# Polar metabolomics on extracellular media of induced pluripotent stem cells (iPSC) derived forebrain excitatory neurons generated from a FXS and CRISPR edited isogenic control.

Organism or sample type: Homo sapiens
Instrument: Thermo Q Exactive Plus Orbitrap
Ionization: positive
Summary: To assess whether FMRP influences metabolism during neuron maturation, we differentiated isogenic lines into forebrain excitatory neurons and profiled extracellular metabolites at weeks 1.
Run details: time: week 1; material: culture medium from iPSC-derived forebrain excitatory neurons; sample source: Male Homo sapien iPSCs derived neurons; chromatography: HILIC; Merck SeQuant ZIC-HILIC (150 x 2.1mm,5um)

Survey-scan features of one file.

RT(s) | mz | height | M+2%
3 | 97.076 | 1.1e6 | -
3 | 158.118 | 4.7e5 | -
7 | 74.097 | 3.4e6 | -
9 | 98.072 | 1.6e6 | -
10 | 112.087 | 1.2e6 | -
10 | 110.072 | 8.3e5 | -
10 | 119.090 | 6.8e5 | -
19 | 88.076 | 2.5e6 | -
32 | 119.090 | 5.9e5 | -
34 | 112.087 | 1.1e6 | -
36 | 74.097 | 3.7e6 | -
48 | 119.090 | 6.4e5 | -
50 | 88.076 | 2.5e6 | -
50 | 131.118 | 5.3e5 | -
60 | 130.159 | 1.1e7 | -
71 | 88.076 | 2.6e6 | -
71 | 110.072 | 7.7e5 | -
71 | 130.123 | 7.6e5 | -
71 | 198.149 | 4.7e5 | -
71 | 127.087 | 4.6e5 | -
79 | 98.072 | 1.5e6 | -
80 | 131.118 | 5.6e5 | -
82 | 74.097 | 4.2e6 | -
86 | 74.097 | 4.3e6 | -
89 | 74.097 | 4.5e6 | -
95 | 74.097 | 4.7e6 | -
95 | 98.072 | 1.4e6 | -
95 | 131.118 | 5.4e5 | -
96 | 88.076 | 2.6e6 | -
105 | 74.097 | 5.0e6 | -
106 | 131.118 | 5.2e5 | -
108 | 74.097 | 4.7e6 | -
108 | 171.113 | 2.1e6 | -
108 | 98.072 | 1.6e6 | -
108 | 97.076 | 1.4e6 | -
108 | 112.087 | 1.2e6 | -
108 | 237.196 | 1.0e6 | -
108 | 110.072 | 8.8e5 | -
108 | 224.128 | 8.1e5 | -
108 | 119.090 | 6.9e5 | -
108 | 124.087 | 5.9e5 | -
108 | 113.071 | 4.7e5 | -
109 | 130.123 | 7.8e5 | -
112 | 74.097 | 4.8e6 | -
115 | 130.159 | 1.5e6 | -
117 | 74.097 | 4.8e6 | -
118 | 104.071 | 4.9e5 | -
119 | 393.286 | 7.2e6 | 3
119 | 376.259 | 4.9e6 | 3
119 | 449.312 | 4.2e6 | 4
119 | 449.348 | 2.2e6 | 4
119 | 421.317 | 1.3e6 | -
119 | 336.228 | 5.2e5 | -
121 | 387.180 | 1.6e6 | -
121 | 404.207 | 6.0e5 | -
124 | 97.029 | 1.6e6 | -
127 | 470.143 | 5.1e8 | 3
127 | 206.104 | 9.4e7 | -
127 | 136.062 | 3.5e7 | -
127 | 939.279 | 2.7e7 | 12
127 | 265.047 | 2.4e7 | 2
127 | 98.985 | 4.2e6 | -
127 | 492.125 | 2.3e6 | -
127 | 176.995 | 2.1e6 | -
127 | 207.101 | 1.6e6 | -
127 | 961.261 | 1.4e6 | 13
127 | 104.364 | 1.2e6 | -
127 | 117.535 | 1.1e6 | -
127 | 119.035 | 1.0e6 | -
127 | 71.048 | 7.1e5 | -
128 | 140.011 | 1.3e6 | -
128 | 137.059 | 6.3e5 | -
129 | 71.049 | 5.3e5 | -
129 | 470.229 | 4.6e5 | -
131 | 240.181 | 5.1e5 | -
134 | 279.093 | 3.4e6 | 3
134 | 408.187 | 6.4e5 | -
134 | 493.129 | 5.0e5 | -
135 | 98.985 | 1.6e6 | -
135 | 123.081 | 5.8e5 | -
136 | 290.269 | 6.6e6 | -
141 | 226.180 | 3.6e6 | -
141 | 244.191 | 1.3e6 | -
142 | 74.097 | 3.7e6 | -
142 | 73.077 | 1.1e6 | -
142 | 228.086 | 1.0e6 | -
144 | 309.148 | 1.3e7 | 4
144 | 708.242 | 2.0e6 | 10
144 | 240.123 | 9.4e5 | -
144 | 343.295 | 6.5e5 | -
144 | 331.130 | 6.2e5 | -
144 | 239.106 | 4.6e5 | -
144 | 190.051 | 4.6e5 | -
145 | 611.190 | 1.0e6 | -
147 | 266.161 | 1.3e6 | -
148 | 275.139 | 9.9e5 | -
148 | 98.072 | 9.4e5 | -
148 | 306.264 | 4.7e5 | -
149 | 88.076 | 2.4e6 | -
149 | 239.139 | 8.7e5 | -
